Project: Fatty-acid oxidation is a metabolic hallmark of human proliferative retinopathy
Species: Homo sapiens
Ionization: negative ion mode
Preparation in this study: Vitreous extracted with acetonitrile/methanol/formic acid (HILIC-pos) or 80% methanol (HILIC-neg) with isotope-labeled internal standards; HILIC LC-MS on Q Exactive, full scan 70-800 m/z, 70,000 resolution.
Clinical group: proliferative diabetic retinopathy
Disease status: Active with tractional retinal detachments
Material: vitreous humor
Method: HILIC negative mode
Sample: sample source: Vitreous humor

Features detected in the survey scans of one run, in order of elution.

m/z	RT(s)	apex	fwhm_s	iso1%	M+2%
141.026	206	1.0e6	6	-	-
656.999	206	3.9e5	13	-	-
339.050	206	1.7e5	2	-	-
212.083	206	3.4e5	3	-	-
225.038	206	2.2e5	2	-	-
175.098	206	4.3e5	8	-	-
156.997	206	3.5e5	5	-	-
739.003	206	2.4e5	2	-	-
139.979	206	1.7e5	3	-	-
439.307	206	1.6e5	4	-	-
166.018	207	9.8e5	5	-	-
128.005	207	2.9e5	4	-	-
508.318	207	1.7e5	1	-	-
209.073	207	1.6e5	2	-	-
214.082	207	2.9e5	6	-	-
399.024	207	2.0e5	2	-	-
109.066	207	1.7e5	4	-	-
82.003	207	2.4e5	3	-	-
133.051	208	6.0e5	4	-	-
328.985	208	2.1e5	1	-	-
416.270	208	1.7e5	1	-	-
260.023	208	1.1e6	7	7	-
256.092	208	9.2e5	5	-	-
153.056	208	3.2e5	4	-	-
502.101	208	1.6e5	2	-	-
225.080	208	3.8e5	13	-	-
338.095	208	3.1e5	5	-	-
420.098	208	2.6e5	5	-	-
251.995	209	7.7e5	6	-	-
131.083	209	1.1e6	5	-	-
142.023	209	5.9e5	3	-	-
141.071	209	4.5e5	32	-	-
127.051	209	1.4e6	1	-	-
150.056	209	6.9e5	6	-	-
410.988	209	4.8e5	14	-	-
158.046	209	4.2e5	5	-	-
212.084	209	3.5e5	4	-	-
215.074	209	3.5e5	2	-	-
467.011	209	1.7e5	2	-	-
142.012	209	1.6e5	5	-	-
